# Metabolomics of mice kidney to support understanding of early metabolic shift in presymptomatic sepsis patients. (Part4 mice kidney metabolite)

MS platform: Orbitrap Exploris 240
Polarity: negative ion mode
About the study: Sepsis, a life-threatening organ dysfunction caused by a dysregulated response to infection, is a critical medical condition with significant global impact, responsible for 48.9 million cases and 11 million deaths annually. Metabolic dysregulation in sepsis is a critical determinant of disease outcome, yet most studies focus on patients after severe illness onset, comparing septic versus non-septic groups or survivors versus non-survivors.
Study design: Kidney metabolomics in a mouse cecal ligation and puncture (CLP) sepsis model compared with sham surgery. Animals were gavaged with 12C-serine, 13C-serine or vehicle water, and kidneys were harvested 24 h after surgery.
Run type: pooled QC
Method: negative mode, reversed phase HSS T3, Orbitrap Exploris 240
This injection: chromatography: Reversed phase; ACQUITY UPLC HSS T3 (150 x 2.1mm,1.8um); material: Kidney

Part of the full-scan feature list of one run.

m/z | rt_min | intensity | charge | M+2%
369.189 | 4.04 | 6.4e4 | - | -
416.201 | 4.04 | 6.3e4 | - | -
589.369 | 4.04 | 6.2e4 | - | -
397.276 | 4.04 | 5.9e4 | - | -
126.881 | 4.05 | 1.3e5 | - | -
378.212 | 4.05 | 1.0e5 | - | -
301.104 | 4.05 | 7.7e4 | - | -
403.008 | 4.05 | 6.3e4 | - | -
284.066 | 4.06 | 2.3e5 | - | -
160.842 | 4.06 | 2.2e5 | - | -
274.038 | 4.06 | 6.8e4 | - | -
302.989 | 4.06 | 5.9e4 | - | -
162.839 | 4.07 | 2.0e5 | - | -
134.988 | 4.08 | 7.7e4 | - | -
132.868 | 4.09 | 3.0e5 | - | -
134.865 | 4.09 | 2.3e5 | - | -
155.874 | 4.09 | 1.5e5 | - | -
157.872 | 4.09 | 1.0e5 | - | -
136.863 | 4.09 | 1.0e5 | - | -
180.900 | 4.10 | 1.3e5 | - | -
219.845 | 4.10 | 1.3e5 | - | -
221.843 | 4.10 | 8.1e4 | - | -
161.850 | 4.12 | 1.7e5 | - | -
163.847 | 4.12 | 1.6e5 | - | -
153.913 | 4.12 | 1.3e5 | - | -
213.873 | 4.12 | 8.6e4 | - | -
123.878 | 4.12 | 8.1e4 | - | -
143.884 | 4.12 | 7.5e4 | - | -
656.715 | 4.12 | 6.7e4 | 1 | -
228.846 | 4.12 | 6.0e4 | - | -
205.840 | 4.13 | 4.5e5 | - | -
129.936 | 4.13 | 3.6e5 | - | -
116.929 | 4.13 | 3.1e5 | - | -
219.863 | 4.13 | 1.9e5 | - | -
123.902 | 4.13 | 1.8e5 | - | -
199.899 | 4.13 | 1.8e5 | - | -
144.923 | 4.13 | 1.8e5 | - | -
101.941 | 4.13 | 1.6e5 | - | -
187.874 | 4.13 | 1.6e5 | - | -
233.931 | 4.13 | 1.5e5 | - | -
129.867 | 4.13 | 1.5e5 | - | -
209.834 | 4.13 | 1.4e5 | - | -
173.926 | 4.13 | 1.3e5 | - | -
293.885 | 4.13 | 1.3e5 | - | -
223.902 | 4.13 | 1.3e5 | - | -
238.875 | 4.13 | 1.2e5 | - | -
189.871 | 4.13 | 1.1e5 | - | -
85.947 | 4.13 | 1.1e5 | - | -
303.913 | 4.13 | 1.1e5 | - | -
275.918 | 4.13 | 1.1e5 | - | -
119.907 | 4.13 | 1.0e5 | - | -
265.890 | 4.13 | 9.9e4 | - | -
248.904 | 4.13 | 9.7e4 | - | -
252.916 | 4.13 | 8.8e4 | - | -
91.912 | 4.13 | 8.5e4 | - | -
101.934 | 4.13 | 8.0e4 | - | -
220.909 | 4.13 | 8.0e4 | - | -
165.844 | 4.13 | 6.6e4 | - | -
210.880 | 4.13 | 6.3e4 | - | -
283.856 | 4.13 | 6.3e4 | - | -
242.887 | 4.13 | 6.0e4 | - | -
352.853 | 4.13 | 5.9e4 | - | -
169.907 | 4.13 | 5.8e4 | - | -
141.913 | 4.14 | 5.7e4 | - | -
342.997 | 4.16 | 2.3e5 | - | -
254.952 | 4.16 | 1.6e5 | - | -
143.935 | 4.16 | 1.5e5 | - | -
389.003 | 4.16 | 1.4e5 | - | -
596.882 | 4.16 | 1.2e5 | 1 | -
332.968 | 4.16 | 9.8e4 | - | -
213.918 | 4.16 | 8.7e4 | - | -
158.908 | 4.16 | 8.3e4 | - | -
287.987 | 4.16 | 8.0e4 | - | -
256.949 | 4.16 | 7.4e4 | - | -
292.926 | 4.16 | 6.8e4 | - | -
290.929 | 4.16 | 6.2e4 | - | -
264.981 | 4.17 | 3.2e5 | - | -
166.051 | 4.17 | 2.6e5 | 1 | -
370.161 | 4.17 | 1.3e5 | - | -
416.167 | 4.17 | 8.2e4 | - | -
464.063 | 4.17 | 7.0e4 | 1 | -
392.945 | 4.17 | 6.8e4 | - | -
321.015 | 4.18 | 1.9e5 | - | -
266.978 | 4.18 | 9.3e4 | - | -
387.943 | 4.18 | 7.7e4 | - | -
255.960 | 4.19 | 1.5e5 | - | -
363.107 | 4.19 | 1.3e5 | - | -
219.983 | 4.19 | 1.0e5 | - | -
130.087 | 4.19 | 1.0e5 | - | -
489.198 | 4.19 | 8.0e4 | - | -
508.184 | 4.19 | 7.2e4 | - | -
937.388 | 4.19 | 6.8e4 | 1 | -
462.241 | 4.19 | 6.4e4 | - | -
396.076 | 4.19 | 6.4e4 | 1 | 42
246.056 | 4.19 | 5.7e4 | - | -
350.070 | 4.20 | 3.6e5 | 1 | 31
284.025 | 4.20 | 3.5e5 | 1 | 7
358.103 | 4.20 | 3.4e5 | 1 | -
433.948 | 4.20 | 3.3e5 | 1 | 6
576.283 | 4.20 | 2.9e5 | 1 | -
